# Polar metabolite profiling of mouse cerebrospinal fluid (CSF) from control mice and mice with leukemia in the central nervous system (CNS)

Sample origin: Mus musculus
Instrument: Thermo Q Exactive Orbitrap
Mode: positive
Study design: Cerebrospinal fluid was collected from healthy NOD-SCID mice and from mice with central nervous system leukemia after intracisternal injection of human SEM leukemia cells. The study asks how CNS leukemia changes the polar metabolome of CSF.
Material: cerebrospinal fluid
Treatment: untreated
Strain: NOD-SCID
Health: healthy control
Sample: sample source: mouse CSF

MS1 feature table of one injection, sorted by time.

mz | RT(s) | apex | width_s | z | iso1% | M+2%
171.076 | 167 | 2.5e6 | 19 | - | - | -
182.081 | 167 | 1.3e6 | 48 | - | - | -
206.138 | 167 | 9.9e5 | 18 | - | - | -
179.081 | 167 | 9.4e5 | 42 | - | - | -
270.144 | 167 | 8.0e5 | 26 | - | - | -
213.123 | 167 | 7.8e5 | 37 | - | - | -
131.081 | 167 | 6.8e5 | 16 | - | - | -
241.117 | 167 | 6.3e5 | 29 | - | - | -
166.050 | 167 | 5.6e5 | 26 | - | - | -
174.112 | 167 | 5.2e5 | 32 | - | - | -
248.160 | 167 | 5.1e5 | 11 | - | - | -
568.991 | 167 | 4.8e5 | 22 | - | - | -
252.133 | 167 | 4.5e5 | 22 | - | - | -
205.097 | 167 | 4.5e5 | 16 | - | - | -
255.049 | 167 | 3.3e5 | 10 | - | - | -
431.383 | 167 | 3.2e5 | 51 | - | - | -
476.306 | 167 | 3.2e5 | 51 | - | - | -
228.123 | 167 | 2.8e5 | 19 | - | - | -
243.182 | 167 | 2.6e5 | 24 | - | - | -
211.144 | 167 | 2.4e5 | 26 | - | - | -
133.076 | 168 | 1.2e6 | 35 | - | - | -
124.063 | 168 | 1.0e6 | 27 | - | - | -
150.102 | 168 | 8.9e5 | 21 | - | - | -
358.206 | 168 | 4.8e5 | 24 | - | - | -
280.138 | 168 | 4.0e5 | 29 | - | - | -
296.160 | 168 | 3.7e5 | 22 | - | - | -
351.081 | 168 | 3.2e5 | 26 | - | - | -
421.316 | 168 | 2.6e5 | 14 | - | - | -
157.133 | 168 | 2.6e5 | 67 | - | - | -
260.123 | 168 | 2.3e5 | 10 | - | - | -
268.128 | 170 | 1.1e6 | 43 | - | - | -
265.175 | 170 | 8.3e5 | 21 | - | - | -
140.034 | 170 | 7.7e5 | 21 | - | - | -
154.097 | 170 | 7.5e5 | 21 | - | - | -
182.044 | 170 | 6.1e5 | 27 | - | - | -
279.144 | 170 | 2.3e5 | 13 | - | - | -
284.196 | 172 | 8.4e5 | 66 | - | - | -
157.069 | 172 | 7.9e5 | 42 | - | - | -
225.159 | 172 | 2.5e5 | 14 | - | - | -
96.044 | 173 | 1.8e6 | 11 | - | - | -
366.074 | 173 | 1.6e6 | 38 | - | - | -
230.149 | 173 | 1.2e6 | 34 | - | - | -
109.076 | 173 | 1.0e6 | 22 | - | - | -
238.109 | 173 | 9.2e5 | 6 | - | - | -
182.092 | 173 | 8.7e5 | 21 | - | - | -
262.154 | 173 | 6.8e5 | 24 | - | - | -
299.087 | 173 | 5.8e5 | 19 | - | - | -
343.122 | 173 | 4.4e5 | 24 | - | - | -
246.133 | 173 | 3.7e5 | 45 | - | - | -
315.120 | 173 | 2.4e5 | 8 | - | - | -
172.079 | 173 | 1.8e5 | 6 | - | - | -
157.060 | 175 | 2.6e6 | 16 | - | - | -
155.074 | 175 | 7.5e5 | 10 | - | - | -
232.117 | 175 | 4.4e5 | 30 | - | - | -
143.045 | 175 | 3.5e5 | 10 | - | - | -
185.128 | 175 | 3.0e5 | 35 | - | - | -
235.107 | 175 | 2.8e5 | 18 | - | - | -
163.086 | 175 | 2.6e5 | 10 | - | - | -
203.091 | 175 | 2.3e5 | 14 | - | - | -
210.076 | 176 | 1.5e6 | 18 | - | - | -
108.068 | 176 | 8.6e5 | 18 | - | - | -
152.082 | 176 | 5.9e5 | 26 | - | - | -
157.049 | 176 | 3.8e5 | 16 | - | - | -
125.034 | 176 | 3.2e5 | 11 | - | - | -
218.175 | 176 | 3.0e5 | 21 | - | - | -
118.086 | 178 | 2.6e6 | 65 | - | - | -
128.051 | 178 | 1.9e6 | 10 | - | - | -
138.055 | 178 | 1.5e6 | 34 | - | - | -
280.175 | 178 | 1.0e6 | 27 | - | - | -
127.055 | 178 | 4.4e5 | 6 | - | - | -
278.113 | 178 | 3.7e5 | 43 | - | - | -
277.139 | 178 | 3.5e5 | 8 | - | - | -
110.071 | 178 | 3.2e5 | 10 | - | - | -
155.029 | 178 | 3.1e5 | 11 | - | - | -
267.097 | 180 | 1.9e6 | 27 | 1 | 17 | -
294.053 | 180 | 1.6e6 | 40 | 1 | 14 | -
159.113 | 180 | 1.4e6 | 19 | - | - | -
140.070 | 180 | 1.3e6 | 38 | - | - | -
323.086 | 180 | 1.2e6 | 45 | - | - | -
431.036 | 180 | 1.1e6 | 32 | - | - | -
178.097 | 180 | 1.1e6 | 24 | - | - | -
318.165 | 180 | 1.1e6 | 35 | - | - | -
123.050 | 180 | 8.9e5 | 11 | - | - | -
297.161 | 180 | 7.8e5 | 8 | - | - | -
250.128 | 180 | 7.5e5 | 26 | - | - | -
324.146 | 180 | 6.3e5 | 32 | - | - | -
203.139 | 180 | 6.2e5 | 24 | - | - | -
235.118 | 180 | 6.1e5 | 21 | - | - | -
163.067 | 180 | 6.1e5 | 10 | - | - | -
267.118 | 180 | 6.1e5 | 14 | - | - | -
198.066 | 180 | 5.5e5 | 18 | - | - | -
112.112 | 180 | 5.5e5 | 51 | - | - | -
363.223 | 180 | 5.4e5 | 34 | - | - | -
268.960 | 180 | 5.0e5 | 32 | - | - | -
124.039 | 180 | 4.8e5 | 30 | - | - | -
204.050 | 180 | 4.7e5 | 14 | - | - | -
448.992 | 180 | 4.2e5 | 29 | - | - | -
175.096 | 180 | 3.6e5 | 24 | - | - | -
180.076 | 180 | 3.2e5 | 14 | - | - | -
122.060 | 180 | 3.1e5 | 26 | - | - | -
285.155 | 180 | 2.9e5 | 18 | - | - | -
197.044 | 180 | 2.8e5 | 22 | - | - | -
227.127 | 180 | 2.6e5 | 10 | - | - | -
176.082 | 180 | 2.4e5 | 14 | - | - | -
336.165 | 180 | 2.4e5 | 11 | - | - | -
270.154 | 180 | 2.2e5 | 13 | - | - | -
238.118 | 181 | 2.4e6 | 22 | - | - | -
209.092 | 181 | 1.7e6 | 27 | - | - | -
123.050 | 181 | 1.6e6 | 6 | - | - | -
341.125 | 181 | 1.4e6 | 26 | 1 | 24 | -
761.991 | 181 | 1.1e6 | 24 | 1 | 33 | 26
211.107 | 181 | 1.1e6 | 34 | - | - | -
155.075 | 181 | 1.1e6 | 14 | - | - | -
273.155 | 181 | 8.6e5 | 24 | - | - | -
242.066 | 181 | 7.3e5 | 43 | - | - | -
265.070 | 181 | 7.0e5 | 11 | - | - | -
155.090 | 181 | 5.3e5 | 13 | - | - | -
152.070 | 181 | 5.2e5 | 61 | - | - | -
332.181 | 181 | 5.1e5 | 56 | - | - | -
290.196 | 181 | 5.0e5 | 32 | - | - | -
334.149 | 181 | 4.9e5 | 18 | - | - | -
294.136 | 181 | 4.2e5 | 24 | - | - | -
194.027 | 181 | 3.7e5 | 13 | - | - | -
155.133 | 181 | 3.5e5 | 11 | - | - | -
267.049 | 181 | 3.3e5 | 10 | - | - | -
230.138 | 181 | 3.0e5 | 27 | - | - | -
316.175 | 181 | 2.9e5 | 18 | - | - | -
210.087 | 181 | 2.8e5 | 13 | - | - | -
256.165 | 181 | 2.8e5 | 18 | - | - | -
194.045 | 181 | 2.6e5 | 24 | - | - | -
268.165 | 181 | 2.4e5 | 14 | - | - | -
275.123 | 181 | 2.1e5 | 14 | - | - | -
124.052 | 183 | 1.4e6 | 11 | - | - | -
301.186 | 183 | 5.3e5 | 26 | - | - | -
314.180 | 183 | 5.2e5 | 27 | - | - | -
193.061 | 183 | 4.5e5 | 30 | - | - | -
80.049 | 183 | 3.6e5 | 14 | - | - | -
382.244 | 183 | 3.2e5 | 26 | - | - | -
289.055 | 183 | 2.8e5 | 13 | - | - | -
79.041 | 183 | 2.6e5 | 10 | - | - | -
260.149 | 183 | 2.5e5 | 11 | - | - | -
314.170 | 183 | 2.4e5 | 18 | - | - | -
123.059 | 184 | 8.8e5 | 14 | - | - | -
142.620 | 184 | 6.8e5 | 22 | - | - | -
123.018 | 184 | 4.8e5 | 11 | - | - | -
269.076 | 184 | 4.2e5 | 35 | - | - | -
160.087 | 184 | 3.8e5 | 27 | - | - | -
274.175 | 184 | 3.5e5 | 10 | - | - | -
312.154 | 184 | 2.7e5 | 29 | - | - | -
177.066 | 186 | 2.0e6 | 16 | - | - | -
139.050 | 186 | 8.4e5 | 34 | - | - | -
119.060 | 186 | 7.7e5 | 14 | - | - | -
166.086 | 186 | 4.2e5 | 42 | - | - | -
74.060 | 186 | 3.7e5 | 43 | - | - | -
243.097 | 188 | 2.2e6 | 21 | 1 | 12 | -
245.149 | 188 | 1.6e6 | 34 | - | - | -
402.211 | 188 | 1.5e6 | 14 | 1 | 25 | -
184.060 | 188 | 1.3e6 | 37 | - | - | -
150.058 | 188 | 9.3e5 | 18 | - | - | -
141.102 | 188 | 9.2e5 | 21 | - | - | -
312.070 | 188 | 8.9e5 | 16 | - | - | -
164.082 | 188 | 8.4e5 | 22 | - | - | -
124.087 | 188 | 7.8e5 | 105 | - | - | -
166.063 | 188 | 7.4e5 | 19 | - | - | -
184.097 | 188 | 7.0e5 | 29 | - | - | -
228.195 | 188 | 7.0e5 | 89 | - | - | -
241.165 | 188 | 6.6e5 | 19 | - | - | -
242.102 | 188 | 6.2e5 | 22 | - | - | -
333.212 | 188 | 6.0e5 | 26 | - | - | -
162.112 | 188 | 5.8e5 | 18 | - | - | -
375.223 | 188 | 4.3e5 | 29 | - | - | -
144.102 | 188 | 3.9e5 | 26 | - | - | -
239.039 | 188 | 3.9e5 | 22 | - | - | -
575.375 | 188 | 3.7e5 | 53 | - | - | -
115.050 | 188 | 3.6e5 | 10 | - | - | -
341.217 | 188 | 3.6e5 | 40 | - | - | -
358.112 | 188 | 3.4e5 | 21 | - | - | -
257.160 | 188 | 3.2e5 | 13 | - | - | -
327.202 | 188 | 3.2e5 | 38 | - | - | -
450.115 | 188 | 3.1e5 | 22 | - | - | -
227.102 | 189 | 2.4e6 | 35 | 1 | 14 | -
90.055 | 189 | 2.1e6 | 14 | - | - | -
288.155 | 189 | 2.0e6 | 24 | - | - | -
202.118 | 189 | 2.0e6 | 19 | - | - | -
237.042 | 189 | 1.3e6 | 21 | - | - | -
160.097 | 189 | 1.3e6 | 18 | - | - | -
299.123 | 189 | 1.2e6 | 21 | - | - | -
171.149 | 189 | 1.0e6 | 24 | - | - | -
281.112 | 189 | 9.6e5 | 27 | - | - | -
208.108 | 189 | 9.4e5 | 49 | - | - | -
112.039 | 189 | 8.0e5 | 18 | - | - | -
230.102 | 189 | 7.0e5 | 32 | - | - | -
355.004 | 189 | 6.5e5 | 19 | - | - | -
86.060 | 189 | 6.4e5 | 24 | - | - | -
130.050 | 189 | 5.7e5 | 37 | - | - | -
359.191 | 189 | 4.6e5 | 38 | - | - | -
300.155 | 189 | 4.5e5 | 45 | - | - | -
289.139 | 189 | 4.5e5 | 37 | - | - | -
271.128 | 189 | 4.0e5 | 37 | - | - | -
341.043 | 189 | 4.0e5 | 21 | - | - | -
338.086 | 189 | 3.7e5 | 13 | - | - | -
189.087 | 189 | 3.6e5 | 21 | - | - | -
371.228 | 189 | 3.2e5 | 6 | - | - | -
288.174 | 189 | 2.7e5 | 19 | - | - | -
316.204 | 191 | 4.1e5 | 70 | - | - | -
210.123 | 191 | 3.7e5 | 40 | - | - | -
334.112 | 191 | 2.7e5 | 22 | - | - | -
190.107 | 192 | 8.6e5 | 72 | - | - | -
268.138 | 192 | 2.8e5 | 27 | - | - | -
161.092 | 192 | 2.6e5 | 11 | - | - | -
246.169 | 194 | 2.1e6 | 27 | 1 | 12 | -
183.076 | 194 | 2.0e6 | 61 | - | - | -
237.087 | 194 | 1.5e6 | 19 | - | - | -
192.086 | 194 | 1.3e6 | 16 | - | - | -
386.239 | 194 | 1.3e6 | 38 | - | - | -
335.084 | 194 | 1.1e6 | 16 | - | - | -
268.081 | 194 | 1.0e6 | 43 | - | - | -
240.086 | 194 | 9.6e5 | 32 | - | - | -
490.109 | 194 | 8.8e5 | 22 | 1 | 29 | -
242.149 | 194 | 6.1e5 | 30 | - | - | -
262.128 | 194 | 5.4e5 | 37 | - | - | -
344.097 | 194 | 5.4e5 | 18 | - | - | -
478.146 | 194 | 5.1e5 | 24 | - | - | -
428.274 | 194 | 4.9e5 | 51 | - | - | -
330.165 | 194 | 4.3e5 | 26 | - | - | -
261.144 | 194 | 3.8e5 | 37 | - | - | -
272.076 | 194 | 3.4e5 | 29 | - | - | -
214.118 | 194 | 3.4e5 | 35 | - | - | -
103.955 | 194 | 3.3e5 | 18 | - | - | -
220.108 | 194 | 3.3e5 | 24 | - | - | -
237.911 | 194 | 3.2e5 | 16 | - | - | -
398.239 | 194 | 3.2e5 | 44 | - | - | -
306.117 | 194 | 3.2e5 | 32 | - | - | -
184.084 | 194 | 3.2e5 | 13 | - | - | -
253.118 | 194 | 3.2e5 | 27 | - | - | -
125.107 | 194 | 3.2e5 | 81 | - | - | -
194.117 | 194 | 3.0e5 | 65 | - | - | -
132.102 | 194 | 3.0e5 | 57 | - | - | -
174.102 | 194 | 2.8e5 | 18 | - | - | -
220.081 | 194 | 2.7e5 | 19 | - | - | -
136.087 | 196 | 2.5e6 | 22 | - | - | -
146.081 | 196 | 2.2e6 | 19 | - | - | -
283.092 | 196 | 1.9e6 | 18 | 1 | 14 | -
228.134 | 196 | 1.6e6 | 21 | - | - | -
287.171 | 196 | 1.5e6 | 29 | - | - | -
233.914 | 196 | 1.4e6 | 18 | - | - | -
286.175 | 196 | 1.4e6 | 37 | - | - | -
235.912 | 196 | 1.2e6 | 18 | - | - | -
416.238 | 196 | 1.2e6 | 27 | - | - | -
184.108 | 196 | 1.2e6 | 16 | - | - | -
196.108 | 196 | 1.1e6 | 29 | - | - | -
233.185 | 196 | 9.5e5 | 22 | - | - | -
324.064 | 196 | 8.8e5 | 26 | - | - | -
154.086 | 196 | 8.4e5 | 32 | - | - | -
248.112 | 196 | 7.7e5 | 29 | - | - | -
142.122 | 196 | 6.2e5 | 30 | - | - | -
314.086 | 196 | 5.8e5 | 29 | - | - | -
244.117 | 196 | 5.6e5 | 45 | - | - | -
256.129 | 196 | 5.5e5 | 67 | - | - | -
186.123 | 196 | 4.6e5 | 29 | - | - | -
241.154 | 196 | 4.5e5 | 54 | - | - | -
216.050 | 196 | 4.0e5 | 10 | - | - | -
261.060 | 196 | 3.8e5 | 70 | - | - | -
186.112 | 196 | 3.8e5 | 45 | - | - | -
113.023 | 196 | 3.6e5 | 14 | - | - | -
164.067 | 196 | 3.6e5 | 53 | - | - | -
194.092 | 196 | 3.4e5 | 43 | - | - | -
255.144 | 196 | 2.9e5 | 30 | - | - | -
289.158 | 196 | 2.8e5 | 13 | - | - | -
300.107 | 196 | 2.8e5 | 92 | - | - | -
282.144 | 196 | 2.7e5 | 29 | - | - | -
446.296 | 196 | 2.6e5 | 24 | - | - | -
264.107 | 196 | 2.5e5 | 26 | - | - | -
255.133 | 196 | 2.1e5 | 32 | - | - | -
206.092 | 196 | 2.1e5 | 13 | - | - | -
159.076 | 197 | 1.3e6 | 65 | - | - | -
212.102 | 197 | 9.9e5 | 37 | - | - | -
188.128 | 197 | 9.1e5 | 34 | - | - | -
264.126 | 197 | 7.8e5 | 30 | - | - | -
436.264 | 197 | 5.0e5 | 35 | - | - | -
242.113 | 197 | 3.9e5 | 37 | - | - | -
286.139 | 197 | 3.8e5 | 91 | - | - | -
124.112 | 197 | 3.7e5 | 45 | - | - | -
276.195 | 197 | 3.0e5 | 16 | - | - | -
108.044 | 197 | 2.6e5 | 22 | - | - | -
200.164 | 197 | 2.5e5 | 13 | - | - | -
309.107 | 197 | 2.4e5 | 16 | - | - | -
172.060 | 199 | 2.6e6 | 16 | - | - | -
170.117 | 199 | 1.9e6 | 32 | 1 | 12 | -
259.128 | 199 | 8.8e5 | 21 | - | - | -
254.113 | 199 | 3.3e5 | 30 | - | - | -
302.123 | 199 | 2.7e5 | 14 | - | - | -
270.116 | 199 | 2.3e5 | 16 | - | - | -
243.206 | 200 | 1.7e6 | 19 | - | - | -
138.066 | 200 | 4.7e5 | 14 | - | - | -
302.170 | 200 | 3.6e5 | 51 | - | - | -
254.159 | 200 | 3.5e5 | 33 | - | - | -
301.137 | 200 | 2.7e5 | 19 | - | - | -
161.071 | 200 | 2.6e5 | 10 | - | - | -
140.082 | 202 | 1.8e6 | 16 | - | - | -
261.191 | 202 | 6.5e5 | 21 | - | - | -
210.039 | 202 | 5.8e5 | 21 | - | - | -
233.149 | 202 | 4.7e5 | 30 | - | - | -
327.118 | 202 | 4.6e5 | 56 | - | - | -
200.111 | 202 | 3.9e5 | 32 | - | - | -
315.202 | 202 | 2.5e5 | 33 | - | - | -
303.154 | 202 | 2.5e5 | 24 | - | - | -
116.070 | 204 | 1.0e6 | 30 | - | - | -
260.160 | 204 | 9.2e5 | 29 | - | - | -
257.065 | 204 | 7.9e5 | 16 | - | - | -
289.223 | 204 | 6.6e5 | 21 | - | - | -
505.981 | 204 | 4.0e5 | 25 | - | - | -
266.122 | 204 | 3.7e5 | 33 | - | - | -
219.076 | 204 | 2.3e5 | 40 | - | - | -
201.123 | 205 | 9.8e5 | 32 | - | - | -
294.098 | 205 | 5.8e5 | 8 | - | - | -
336.128 | 205 | 5.6e5 | 30 | - | - | -
253.128 | 205 | 5.0e5 | 33 | - | - | -
498.041 | 205 | 3.6e5 | 40 | - | - | -
362.124 | 205 | 3.5e5 | 13 | - | - | -
430.125 | 205 | 3.4e5 | 11 | - | - | -
374.109 | 205 | 3.4e5 | 14 | - | - | -
293.170 | 205 | 3.2e5 | 21 | - | - | -
313.053 | 205 | 3.0e5 | 22 | - | - | -
498.878 | 205 | 2.9e5 | 35 | - | - | -
408.166 | 205 | 2.5e5 | 6 | - | - | -
326.124 | 207 | 2.7e6 | 11 | 1 | 13 | -
170.081 | 207 | 2.5e6 | 43 | 1 | 12 | -
185.099 | 207 | 1.2e6 | 17 | - | - | -
272.060 | 207 | 9.3e5 | 16 | - | - | -
352.140 | 207 | 9.1e5 | 11 | - | - | -
430.098 | 207 | 7.9e5 | 10 | - | - | -
325.128 | 207 | 7.7e5 | 11 | - | - | -
458.129 | 207 | 7.2e5 | 13 | - | - | -
322.129 | 207 | 5.2e5 | 8 | - | - | -
309.098 | 207 | 4.2e5 | 11 | - | - | -
457.133 | 207 | 4.2e5 | 10 | - | - | -
215.138 | 207 | 3.7e5 | 35 | - | - | -
233.113 | 207 | 3.5e5 | 21 | - | - | -
501.168 | 207 | 3.5e5 | 8 | - | - | -
375.108 | 207 | 3.4e5 | 8 | - | - | -
351.144 | 207 | 3.0e5 | 10 | - | - | -
210.087 | 207 | 2.8e5 | 52 | - | - | -
345.212 | 207 | 2.6e5 | 17 | - | - | -
289.102 | 207 | 2.4e5 | 16 | - | - | -
199.060 | 207 | 2.4e5 | 10 | - | - | -
324.109 | 207 | 2.3e5 | 8 | - | - | -
284.123 | 207 | 2.2e5 | 30 | - | - | -
139.086 | 208 | 2.2e6 | 21 | - | - | -
189.123 | 208 | 2.1e6 | 19 | 1 | 10 | -
88.076 | 208 | 1.7e6 | 32 | - | - | -
279.058 | 208 | 1.2e6 | 35 | - | - | -
353.159 | 208 | 1.2e6 | 10 | - | - | -
271.176 | 208 | 1.1e6 | 32 | - | - | -
304.186 | 208 | 1.0e6 | 33 | - | - | -
185.082 | 208 | 7.5e5 | 30 | - | - | -
300.091 | 208 | 6.2e5 | 17 | - | - | -
292.119 | 208 | 5.1e5 | 10 | - | - | -
429.101 | 208 | 5.1e5 | 10 | - | - | -
128.083 | 208 | 4.6e5 | 27 | - | - | -
270.154 | 208 | 3.9e5 | 29 | - | - | -
365.112 | 208 | 3.7e5 | 11 | - | - | -
325.119 | 208 | 3.7e5 | 11 | - | - | -
285.125 | 208 | 3.6e5 | 8 | - | - | -
457.276 | 208 | 3.5e5 | 43 | - | - | -
447.103 | 208 | 3.5e5 | 16 | - | - | -
271.063 | 208 | 3.1e5 | 8 | - | - | -
307.186 | 208 | 3.0e5 | 35 | - | - | -
371.060 | 208 | 2.9e5 | 10 | - | - | -
483.076 | 208 | 2.7e5 | 19 | - | - | -
215.055 | 208 | 2.6e5 | 32 | - | - | -
255.033 | 208 | 2.5e5 | 13 | - | - | -
128.034 | 208 | 2.3e5 | 10 | - | - | -
261.107 | 208 | 2.3e5 | 13 | - | - | -
115.123 | 208 | 2.1e5 | 32 | - | - | -
662.019 | 208 | 2.1e5 | 16 | - | - | -
252.107 | 208 | 2.1e5 | 13 | - | - | -
299.086 | 208 | 2.1e5 | 21 | - | - | -
208.081 | 210 | 2.4e6 | 14 | - | - | -
207.073 | 210 | 1.4e6 | 17 | - | - | -
154.061 | 210 | 9.6e5 | 19 | - | - | -
114.067 | 210 | 5.9e5 | 11 | - | - | -
243.133 | 210 | 5.0e5 | 41 | - | - | -
106.086 | 210 | 4.5e5 | 14 | - | - | -
184.181 | 210 | 2.8e5 | 96 | - | - | -
263.069 | 210 | 2.3e5 | 13 | - | - | -
120.068 | 212 | 1.0e6 | 21 | - | - | -
478.952 | 212 | 9.3e5 | 48 | - | - | -
185.159 | 212 | 5.6e5 | 24 | - | - | -
175.107 | 212 | 3.6e5 | 49 | - | - | -
166.107 | 212 | 2.9e5 | 17 | - | - | -
185.076 | 212 | 2.8e5 | 10 | - | - | -
323.087 | 212 | 2.5e5 | 17 | - | - | -
269.160 | 212 | 2.3e5 | 17 | - | - | -
249.144 | 212 | 2.3e5 | 21 | - | - | -
221.092 | 213 | 2.5e6 | 19 | - | - | -
109.076 | 213 | 2.3e6 | 29 | - | - | -
113.066 | 213 | 2.1e6 | 8 | - | - | -
193.078 | 213 | 1.8e6 | 17 | 1 | 12 | -
101.071 | 213 | 1.7e6 | 30 | - | - | -
